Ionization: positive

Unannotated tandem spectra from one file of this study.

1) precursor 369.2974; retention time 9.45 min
M/Z: 369.297
RelativeIntensity: 1000

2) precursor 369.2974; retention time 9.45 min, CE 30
M/Z: 55.992; 68.965; 90.977; 134.956; 150.894; 159.808; 195.159; 209.191; 209.201; 209.203; 209.206; 212.935; 237.257; 262.894; 275.868; 280.963; 288.719; 293.120; 332.704; 333.240; 334.895; 369.297
RelativeIntensity: 19; 20; 20; 20; 19; 19; 19; 19; 38; 30; 21; 19; 19; 19; 19; 22; 21; 21; 20; 19; 19; 1000

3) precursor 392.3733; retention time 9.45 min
M/Z: 392.373
RelativeIntensity: 1000

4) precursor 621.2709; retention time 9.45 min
M/Z: 620.263; 621.271
RelativeIntensity: 95; 1000

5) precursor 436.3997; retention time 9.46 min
M/Z: 436.400
RelativeIntensity: 1000

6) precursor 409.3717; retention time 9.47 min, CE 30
M/Z: 56.962; 58.066; 64.016; 80.093; 89.060; 90.063; 98.090; 105.897; 110.030; 133.086; 134.089; 141.935; 195.123; 196.126; 282.783; 359.422; 388.919; 393.299; 393.328
RelativeIntensity: 194; 356; 207; 162; 1000; 254; 196; 201; 188; 323; 187; 183; 992; 593; 187; 197; 232; 206; 215

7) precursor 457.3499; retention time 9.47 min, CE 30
M/Z: 56.967; 64.053; 75.878; 90.977; 94.872; 117.048; 123.069; 158.029; 178.007; 178.899; 184.889; 185.153; 193.992; 194.198; 209.203; 232.098; 241.725; 361.060; 391.297; 401.316; 440.307; 457.349
RelativeIntensity: 25; 25; 24; 36; 24; 27; 24; 27; 29; 24; 28; 28; 24; 28; 35; 24; 24; 25; 26; 27; 24; 1000

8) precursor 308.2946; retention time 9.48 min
M/Z: 308.295
RelativeIntensity: 1000

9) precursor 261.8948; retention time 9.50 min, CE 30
M/Z: 63.049; 66.971; 68.939; 68.958; 79.021; 80.009; 80.884; 88.926; 97.088; 110.930; 110.942; 117.871; 129.090; 135.081; 140.122; 162.000; 165.081; 176.109; 209.876; 227.747; 236.145; 241.133
RelativeIntensity: 773; 936; 752; 821; 1000; 852; 762; 899; 770; 764; 874; 874; 846; 763; 905; 773; 764; 779; 777; 768; 760; 988

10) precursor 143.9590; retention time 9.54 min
M/Z: 141.959; 143.959
RelativeIntensity: 314; 1000

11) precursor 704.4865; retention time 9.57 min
M/Z: 704.486
RelativeIntensity: 1000

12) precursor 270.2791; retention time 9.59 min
M/Z: 270.279
RelativeIntensity: 1000

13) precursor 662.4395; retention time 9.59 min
M/Z: 662.439
RelativeIntensity: 1000

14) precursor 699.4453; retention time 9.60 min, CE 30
M/Z: 101.106; 109.056; 114.980; 142.942; 143.011; 161.022; 186.134; 204.004; 211.066; 215.964; 293.978; 321.704; 386.825; 399.252; 407.391; 427.246; 471.236; 615.642; 653.437
RelativeIntensity: 81; 76; 180; 78; 233; 107; 97; 89; 85; 79; 80; 84; 74; 1000; 97; 245; 274; 89; 255

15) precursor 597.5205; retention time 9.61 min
M/Z: 597.521
RelativeIntensity: 1000

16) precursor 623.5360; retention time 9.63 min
M/Z: 623.536
RelativeIntensity: 1000

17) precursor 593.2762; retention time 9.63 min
M/Z: 593.276
RelativeIntensity: 1000

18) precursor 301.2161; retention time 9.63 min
M/Z: 301.216
RelativeIntensity: 1000

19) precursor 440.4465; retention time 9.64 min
M/Z: 440.446
RelativeIntensity: 1000

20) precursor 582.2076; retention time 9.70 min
M/Z: 582.208
RelativeIntensity: 1000

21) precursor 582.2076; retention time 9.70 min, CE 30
M/Z: 91.058; 123.915; 209.199; 209.201; 209.203; 209.206; 209.208; 209.210; 223.063; 271.340; 282.279; 283.078; 355.069; 355.070; 361.350; 371.101; 377.119; 416.270; 456.789; 521.045; 526.595; 537.534
RelativeIntensity: 307; 210; 314; 363; 380; 353; 356; 329; 487; 220; 480; 212; 397; 258; 208; 1000; 204; 206; 222; 212; 211; 407

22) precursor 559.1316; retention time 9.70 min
M/Z: 559.132
RelativeIntensity: 1000

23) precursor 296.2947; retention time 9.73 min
M/Z: 296.295
RelativeIntensity: 1000

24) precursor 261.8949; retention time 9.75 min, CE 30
M/Z: 55.021; 58.896; 61.016; 63.003; 68.885; 75.880; 77.896; 85.904; 87.087; 129.020; 129.028; 136.907; 150.915; 165.054; 178.809; 182.957; 184.076; 192.926; 208.818; 211.259; 231.018; 250.027
RelativeIntensity: 898; 935; 848; 1000; 820; 890; 882; 847; 795; 928; 827; 842; 864; 915; 855; 901; 999; 819; 907; 826; 811; 821

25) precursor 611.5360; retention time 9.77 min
M/Z: 611.536
RelativeIntensity: 1000

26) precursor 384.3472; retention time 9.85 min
M/Z: 384.347
RelativeIntensity: 1000

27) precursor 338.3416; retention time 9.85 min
M/Z: 338.342
RelativeIntensity: 1000

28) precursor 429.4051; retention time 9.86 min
M/Z: 429.405
RelativeIntensity: 1000

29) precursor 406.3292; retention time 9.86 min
M/Z: 406.329
RelativeIntensity: 1000

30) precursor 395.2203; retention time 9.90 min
M/Z: 395.220
RelativeIntensity: 1000
